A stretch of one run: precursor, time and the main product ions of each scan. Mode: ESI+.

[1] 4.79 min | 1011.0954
464.283:996 465.285:272 466.282:81 480.280:124 482.292:445 483.307:115 500.244:113 500.303:735 501.305:283 504.286:97 522.284:999 523.286:350 524.284:116 999.599:107

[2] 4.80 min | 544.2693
109.102:14 135.113:10 159.114:11 177.169:14 227.172:11 339.268:16 340.270:15 508.247:15 524.222:13 526.264:28 527.264:15 541.247:12 542.251:19 544.268:999

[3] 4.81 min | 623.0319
289.943:70 331.956:132 351.960:69 353.955:75 393.971:226 413.979:143 415.971:159 455.990:181 475.993:237 477.992:378 540.007:999 541.008:135 558.017:352 623.034:853

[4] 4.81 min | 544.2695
107.092:14 173.097:9 215.178:11 242.004:13 464.287:12 505.217:9 506.224:9 526.256:17 527.200:10 527.250:15 529.266:9 542.253:11 542.393:12 544.267:999

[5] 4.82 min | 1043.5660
464.284:135 465.296:74 482.305:63 500.311:55 522.281:350 523.294:152 524.289:67 544.267:999 545.271:406 546.274:98 1021.572:52 1022.585:52 1039.567:44 1043.570:143

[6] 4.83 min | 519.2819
126.020:65 145.134:81 148.003:874 339.268:129 361.256:106 397.269:373 415.279:64 462.263:79 464.278:309 465.284:164 486.263:999 487.275:111 502.227:77 504.276:487

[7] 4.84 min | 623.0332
289.944:105 331.955:131 351.958:110 393.970:306 413.977:150 415.971:144 455.989:192 457.979:79 475.994:247 477.990:409 540.007:999 541.008:115 558.018:340 623.033:848

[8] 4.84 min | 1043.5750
464.286:122 465.278:135 466.296:65 482.309:61 500.314:84 522.279:246 523.291:188 544.179:154 544.265:999 545.180:55 545.262:540 546.229:56 546.260:101 1043.562:120

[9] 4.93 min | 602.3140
158.086:55 184.041:58 264.047:57 274.100:48 437.246:57 483.381:53 539.253:55 544.251:203 545.258:81 546.270:61 550.320:51 578.278:48 600.284:341 602.307:999

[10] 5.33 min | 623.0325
329.958:65 331.950:161 351.959:82 393.969:275 395.964:76 413.976:139 415.971:143 455.984:223 475.993:239 477.987:414 540.006:999 541.016:111 558.017:357 623.030:893

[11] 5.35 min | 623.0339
289.945:101 331.951:149 351.960:104 393.973:244 413.978:162 415.970:143 455.988:258 475.990:265 477.991:435 539.924:96 540.004:999 541.017:115 558.017:367 623.034:938

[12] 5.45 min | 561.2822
117.067:35 135.112:49 141.016:45 142.938:845 161.138:45 163.142:34 299.024:34 334.294:36 383.331:37 434.242:36 441.339:72 558.372:35 559.261:38 561.280:999

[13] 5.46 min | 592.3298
138.089:165 201.165:205 215.179:209 218.043:230 220.136:440 229.153:157 339.265:267 476.354:928 477.347:463 494.362:999 495.367:250 556.315:361 557.317:157 573.269:243

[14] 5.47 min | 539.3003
148.003:88 184.074:539 185.080:74 229.156:63 359.232:58 413.238:58 441.233:69 441.328:348 457.321:54 459.243:69 459.340:999 460.342:308 461.348:119 462.366:57

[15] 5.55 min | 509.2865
121.066:54 124.997:104 141.069:55 184.048:102 184.076:393 195.136:49 443.169:54 509.289:999

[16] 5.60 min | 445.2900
95.075:42 130.079:38 136.061:110 184.072:85 187.137:38 202.121:39 237.107:40 266.928:36 271.066:41 339.205:36 382.313:40 434.032:41 445.290:999

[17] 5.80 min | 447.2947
109.085:35 137.044:999 220.069:31 252.142:45 306.251:39 363.292:31 445.222:66 445.286:298 447.289:67

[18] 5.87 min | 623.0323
289.946:112 331.952:118 351.947:77 353.955:75 393.973:282 413.974:135 415.973:158 455.988:252 475.994:269 477.990:453 540.005:962 541.008:131 558.017:344 623.032:999

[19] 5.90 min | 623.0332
125.991:93 289.939:85 331.955:183 351.961:130 393.971:318 413.977:196 415.973:118 455.985:194 475.997:244 477.988:358 540.006:999 541.001:110 558.020:387 623.032:920

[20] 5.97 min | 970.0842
280.856:54 348.998:90 349.057:999 350.005:58 350.071:268 351.056:65 367.064:59 644.011:378 645.264:54

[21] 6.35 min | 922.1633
184.074:28 205.074:24 301.140:999 302.139:150 344.211:22 425.056:28 432.850:24 535.292:27 560.263:23 586.860:24 643.955:40 643.993:56 667.350:22

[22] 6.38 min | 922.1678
134.991:46 184.059:40 282.171:40 301.078:68 301.142:999 302.143:126 319.156:37 444.954:38 450.875:44 644.011:38

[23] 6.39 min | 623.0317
331.952:119 333.944:73 351.959:89 393.971:269 413.976:161 415.978:165 455.984:236 457.989:98 475.990:223 477.992:404 540.007:999 541.011:127 558.022:344 623.033:838

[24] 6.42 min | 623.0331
289.941:82 331.955:154 351.956:85 393.968:308 413.977:197 415.967:133 455.986:227 457.983:92 475.995:235 477.990:371 540.004:999 541.022:106 558.018:399 623.034:899

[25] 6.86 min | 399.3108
95.078:33 100.074:34 107.085:35 123.109:35 184.074:102 264.273:44 399.307:999

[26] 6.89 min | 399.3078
151.976:58 184.078:67 186.115:51 335.346:57 399.305:999

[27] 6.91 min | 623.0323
289.942:94 291.940:86 331.951:154 351.955:95 393.968:267 413.978:168 415.974:198 455.984:278 475.985:249 477.989:437 540.010:999 541.011:139 558.014:434 623.032:911

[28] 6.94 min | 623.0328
289.937:76 331.953:120 351.956:132 393.970:255 413.978:182 415.974:112 455.987:185 457.982:82 475.991:231 477.990:416 540.006:999 541.012:136 558.015:335 623.030:955

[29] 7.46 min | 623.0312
292.911:65 331.948:151 351.957:124 393.967:271 413.979:247 415.971:155 455.987:182 457.981:70 475.990:305 477.991:355 540.007:999 541.015:115 558.015:371 623.029:775

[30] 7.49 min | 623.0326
289.941:91 331.953:131 351.958:92 353.957:104 393.968:242 413.973:119 415.971:184 455.993:261 475.993:282 477.991:357 540.007:999 541.008:152 558.021:305 623.030:887

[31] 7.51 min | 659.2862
128.077:34 200.910:38 200.942:50 204.075:36 219.171:33 337.197:32 391.162:33 417.795:32 659.289:999

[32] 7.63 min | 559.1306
158.968:90 184.071:52 185.065:55 200.961:52 546.225:59 559.127:999

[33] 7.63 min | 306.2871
123.075:62 124.084:141 164.119:41 306.287:999

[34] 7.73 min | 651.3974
174.951:112 200.957:117 203.053:100 226.944:66 242.953:56 252.882:63 615.363:293 615.418:999 616.366:99 616.424:485 617.425:66 649.397:69 649.437:63 651.390:593

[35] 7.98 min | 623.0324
289.933:107 291.935:76 353.948:100 393.973:371 413.977:176 415.972:97 455.990:204 475.997:203 477.989:379 494.004:76 540.006:999 541.006:98 558.016:297 623.034:855

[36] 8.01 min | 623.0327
289.939:160 331.954:165 333.944:110 351.954:132 393.971:288 413.978:167 415.972:110 455.990:202 475.999:241 477.986:335 540.004:825 541.011:136 558.018:408 623.033:999

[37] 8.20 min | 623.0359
331.954:186 333.955:121 351.959:163 393.975:253 413.975:186 415.971:209 455.991:257 457.982:145 475.990:294 477.991:443 540.010:999 540.997:102 558.025:242 623.031:723

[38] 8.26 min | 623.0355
216.922:212 289.938:166 393.967:358 413.973:223 415.967:166 455.987:226 475.990:270 477.988:387 539.931:145 540.002:968 541.019:156 557.953:142 558.021:398 623.030:999

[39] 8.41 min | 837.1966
146.984:189 184.070:408 200.953:409 226.951:999 239.095:138 294.941:111 362.929:253 430.897:110 652.591:299 653.604:122 654.619:148 776.547:115 778.542:152 837.198:701

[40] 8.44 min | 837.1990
146.977:124 158.961:243 184.072:658 200.952:278 226.947:999 362.851:121 362.895:173 362.926:206 430.914:192 652.602:100 653.600:182 776.600:196 778.605:169 837.197:575

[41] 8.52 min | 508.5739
125.106:28 184.885:39 200.948:31 256.304:27 284.337:49 301.997:26 441.265:41 505.404:29 508.577:999

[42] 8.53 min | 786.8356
158.962:36 174.929:34 174.952:136 184.033:48 184.073:999 185.080:105 200.953:155 226.950:123 242.926:54 310.830:45 310.929:146 378.922:179 380.822:36 446.904:85

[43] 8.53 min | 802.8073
135.005:61 146.977:64 158.956:92 174.950:69 184.071:999 185.080:86 196.071:56 200.952:253 216.918:50 226.951:317 336.926:66 352.922:54 362.920:74 745.485:57

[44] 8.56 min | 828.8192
158.960:97 184.042:136 184.073:999 185.072:102 200.956:168 216.925:171 226.953:641 239.097:103 244.980:98 352.804:70 352.913:81 378.916:83 420.895:204 488.874:129

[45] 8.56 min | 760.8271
158.961:132 184.072:999 200.951:156 216.925:293 217.928:89 218.919:113 226.875:73 226.920:176 226.952:573 336.930:79 352.812:66 352.917:116 362.920:77 420.819:88

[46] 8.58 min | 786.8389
174.952:115 184.073:999 200.952:119 226.942:83 242.941:108 244.979:69 252.889:61 308.860:36 310.925:196 336.920:36 362.923:50 378.916:212 446.808:41 598.759:38

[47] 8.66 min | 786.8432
158.963:94 174.928:52 174.951:172 184.073:999 185.064:67 200.955:218 226.931:75 226.958:77 242.939:110 252.870:55 310.929:282 336.929:50 378.907:218 446.907:66

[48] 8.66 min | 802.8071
124.993:74 158.967:209 184.073:999 185.076:98 200.949:252 216.926:107 226.951:359 252.872:80 326.906:63 352.901:70 362.921:84 394.891:65 462.782:75 621.467:72

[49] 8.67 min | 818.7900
158.964:163 174.950:82 184.075:999 185.056:67 185.079:132 186.084:62 200.951:88 216.920:101 226.952:249 310.932:96 336.924:74 352.901:64 378.910:75 410.860:69

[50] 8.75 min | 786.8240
158.968:72 174.952:397 184.075:999 200.949:277 218.919:80 226.948:185 242.937:107 243.928:66 244.975:75 310.928:345 320.857:58 336.914:59 378.905:278 446.902:82

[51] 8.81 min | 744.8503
135.002:70 158.965:111 182.872:42 184.068:189 200.952:999 226.949:156 270.978:98 336.832:45 336.926:323 337.938:41 404.916:141 472.867:45 472.909:42 675.428:51

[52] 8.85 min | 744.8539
135.001:42 158.965:129 184.073:94 200.891:38 200.952:999 216.903:57 216.925:98 218.924:52 226.954:148 252.882:68 336.837:40 336.924:262 404.908:75 742.562:36

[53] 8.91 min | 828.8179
158.963:290 184.073:389 200.949:253 216.927:328 226.896:85 226.950:999 284.909:95 336.927:130 352.898:224 362.930:113 420.891:157 422.938:101 430.906:101 488.878:108

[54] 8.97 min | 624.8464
158.968:55 200.953:103 216.917:98 226.948:128 289.943:36 393.963:39 455.972:54 475.996:51 477.996:101 540.005:113 558.014:65 621.907:50 622.032:999 623.029:162

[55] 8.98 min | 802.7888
158.963:310 184.071:389 200.952:591 216.926:110 226.917:123 226.950:999 270.977:122 326.902:169 336.888:77 336.943:137 362.928:132 394.895:95 462.870:111 622.556:88

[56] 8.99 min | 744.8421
158.960:121 184.076:74 200.952:999 201.954:56 216.915:40 218.921:40 226.947:149 243.940:54 310.926:43 336.926:225 362.852:46 378.808:35 404.914:92 472.890:49

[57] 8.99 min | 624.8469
158.964:58 200.949:106 216.919:104 226.950:165 340.355:38 455.982:61 475.998:43 477.982:83 540.007:126 558.015:44 621.922:70 622.032:999 622.932:36 623.037:145

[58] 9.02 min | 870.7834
158.961:103 200.951:452 216.903:91 218.922:118 226.948:999 268.950:91 294.939:119 326.897:108 336.922:212 362.905:166 394.894:100 430.919:154 462.876:83 463.864:105

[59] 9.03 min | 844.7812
134.994:98 158.965:257 174.957:132 175.034:137 184.071:219 200.950:999 216.921:152 226.955:385 232.905:151 310.845:99 336.925:264 368.889:128 378.918:104 436.878:100

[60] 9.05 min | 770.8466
135.006:53 158.961:230 184.074:130 200.950:148 216.928:84 226.949:999 227.957:77 262.243:60 294.861:83 294.940:68 341.297:44 362.844:42 362.923:122 430.915:50

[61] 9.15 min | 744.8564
134.999:56 158.964:93 200.892:37 200.952:999 216.923:48 218.925:33 226.944:173 268.861:40 268.939:41 270.962:51 270.982:54 336.919:189 404.909:67 405.928:42

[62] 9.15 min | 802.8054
158.964:229 184.073:215 200.952:292 216.924:99 226.916:141 226.951:999 227.952:89 256.908:77 268.946:86 326.896:117 336.934:107 352.909:110 362.926:185 430.912:166

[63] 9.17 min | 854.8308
158.964:138 174.951:101 184.072:127 200.953:364 216.924:89 226.950:999 242.938:123 244.977:94 270.975:140 310.926:249 336.925:107 378.914:471 446.899:298 582.896:104

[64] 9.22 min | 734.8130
158.963:157 159.971:48 200.950:475 226.894:88 226.951:999 227.953:62 256.967:53 258.911:51 270.977:83 294.933:79 329.002:82 336.900:73 362.931:84 394.887:79

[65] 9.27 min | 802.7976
158.964:360 184.074:104 200.951:632 216.927:146 226.907:94 226.949:999 227.967:63 270.972:69 294.931:83 326.902:143 336.929:219 362.919:236 394.886:78 430.914:73

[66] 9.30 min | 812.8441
135.001:89 158.940:77 158.962:158 184.072:335 200.952:999 216.904:58 226.950:302 270.975:132 336.924:322 404.916:96 420.888:59 448.943:59 472.895:109 540.883:73

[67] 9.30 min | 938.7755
158.964:381 200.949:662 226.950:999 270.977:110 310.937:107 326.909:86 336.914:248 352.909:104 362.921:177 394.877:144 430.899:158 430.927:109 530.847:119 666.824:109

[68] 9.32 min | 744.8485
129.992:34 135.006:37 158.965:42 200.906:58 200.951:999 218.909:37 226.951:156 270.976:101 310.926:47 336.931:152 337.931:33 404.872:32 404.914:96 472.908:34

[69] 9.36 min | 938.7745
158.966:265 162.050:76 200.945:206 216.927:72 226.951:999 270.979:117 294.949:88 326.890:135 336.933:140 362.921:238 395.890:114 430.917:156 462.855:72 498.902:151

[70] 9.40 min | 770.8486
158.963:155 160.037:25 184.070:44 200.946:59 216.926:64 226.887:40 226.951:999 227.955:51 242.940:26 294.937:60 298.017:19 362.922:113 430.838:22 430.918:58

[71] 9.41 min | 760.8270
158.964:158 200.925:104 200.951:225 216.924:638 218.924:124 226.950:999 227.956:64 294.941:52 352.880:116 354.903:110 362.917:52 420.882:187 757.570:97 758.566:84

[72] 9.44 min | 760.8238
158.962:238 184.074:94 200.953:147 216.920:337 218.922:99 226.949:999 294.937:50 336.934:70 352.883:76 362.928:74 420.855:60 420.889:112 757.562:72 758.562:57

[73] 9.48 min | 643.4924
158.965:54 164.930:23 200.950:227 216.922:26 218.908:31 226.951:89 243.934:30 244.983:32 336.924:47 384.857:25 613.420:23 643.488:999

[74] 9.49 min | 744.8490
134.990:41 158.967:61 200.951:999 201.958:54 216.927:38 226.951:215 243.937:41 268.949:41 270.979:152 336.860:39 336.926:290 338.964:41 404.912:73 472.875:43

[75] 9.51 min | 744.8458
135.000:70 158.958:82 200.953:999 201.965:35 202.988:29 216.923:31 226.949:225 268.941:50 270.980:102 272.971:30 336.925:283 404.908:66 472.904:33 608.433:41

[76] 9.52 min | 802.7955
134.992:77 158.901:58 158.968:292 190.923:53 200.953:372 216.924:75 226.949:999 228.951:60 326.908:85 336.931:124 362.928:77 378.919:59 430.914:133 474.958:51

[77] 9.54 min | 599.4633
134.999:64 158.964:320 159.966:73 190.924:129 192.914:48 200.950:489 201.947:36 202.974:33 216.925:58 226.952:480 258.903:54 336.926:33 596.612:39 599.464:999

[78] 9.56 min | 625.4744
158.966:224 200.952:162 216.921:466 218.923:116 226.950:580 309.950:91 362.916:71 455.990:103 540.011:155 622.014:473 622.032:485 622.986:132 623.032:197 625.482:999

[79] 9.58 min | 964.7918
158.964:163 200.945:162 216.919:200 226.950:999 270.978:135 294.928:156 336.931:104 352.898:293 362.924:217 420.871:266 430.913:326 488.872:107 556.870:111 624.839:102

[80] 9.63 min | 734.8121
135.002:97 158.963:212 200.953:701 216.925:95 226.951:999 227.953:94 270.981:95 294.911:93 294.947:69 324.901:73 326.891:63 362.905:79 362.936:106 430.925:60

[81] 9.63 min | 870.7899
158.965:221 200.952:268 216.915:76 226.907:124 226.948:999 243.931:74 270.969:76 294.915:122 336.921:181 362.906:180 362.926:230 392.877:80 394.886:148 430.914:322

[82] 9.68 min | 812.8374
135.000:83 158.966:86 184.072:140 200.953:999 216.921:147 226.950:584 268.952:63 270.977:192 336.921:390 362.928:96 378.930:107 404.915:192 406.950:75 514.893:63

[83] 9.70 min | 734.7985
135.001:58 158.964:283 198.925:44 200.948:233 216.918:86 226.950:999 270.978:144 294.936:87 326.902:59 336.925:102 362.907:107 394.866:53 420.879:50 430.904:52

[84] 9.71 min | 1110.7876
158.960:198 218.915:72 226.951:999 243.942:99 362.924:371 363.935:71 394.878:92 430.843:77 430.915:388 498.877:145 566.872:190 634.826:81 634.864:100 702.800:84

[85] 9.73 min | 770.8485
120.985:25 158.964:205 200.924:16 200.952:62 201.961:15 216.922:29 226.951:999 227.960:41 228.957:20 294.933:70 362.881:33 362.929:109 430.911:108 498.913:15

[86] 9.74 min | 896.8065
158.963:216 200.945:75 216.923:241 218.916:135 226.950:999 286.967:65 294.935:107 336.922:72 352.886:181 354.890:65 362.922:195 420.882:318 422.881:76 488.889:85

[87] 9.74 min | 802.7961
132.986:42 158.964:261 174.946:43 200.949:303 216.916:39 226.907:58 226.950:999 270.976:38 294.938:70 326.890:95 336.927:81 362.925:194 394.883:120 430.928:40

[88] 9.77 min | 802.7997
158.963:149 190.901:61 200.951:374 216.924:59 226.949:999 227.957:82 294.947:98 324.896:60 336.901:74 336.923:90 362.922:128 394.886:116 420.879:60 462.863:58

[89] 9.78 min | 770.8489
158.964:234 200.952:24 216.926:18 226.905:48 226.950:999 227.946:46 228.958:20 294.937:78 362.928:169 363.935:20 430.884:52 430.913:67 431.906:22 498.902:23

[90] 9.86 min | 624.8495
158.962:173 200.946:219 216.922:605 218.895:80 226.951:542 309.951:102 340.358:76 415.978:96 475.961:82 539.925:85 540.003:241 622.032:999 623.000:136 623.038:233

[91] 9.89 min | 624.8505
158.966:381 200.949:169 216.927:303 218.919:114 226.952:553 227.957:68 294.941:54 393.971:80 476.003:61 477.995:77 540.003:221 621.901:97 622.032:999 623.010:131

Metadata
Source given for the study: animalia
MS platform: maXis
Preparation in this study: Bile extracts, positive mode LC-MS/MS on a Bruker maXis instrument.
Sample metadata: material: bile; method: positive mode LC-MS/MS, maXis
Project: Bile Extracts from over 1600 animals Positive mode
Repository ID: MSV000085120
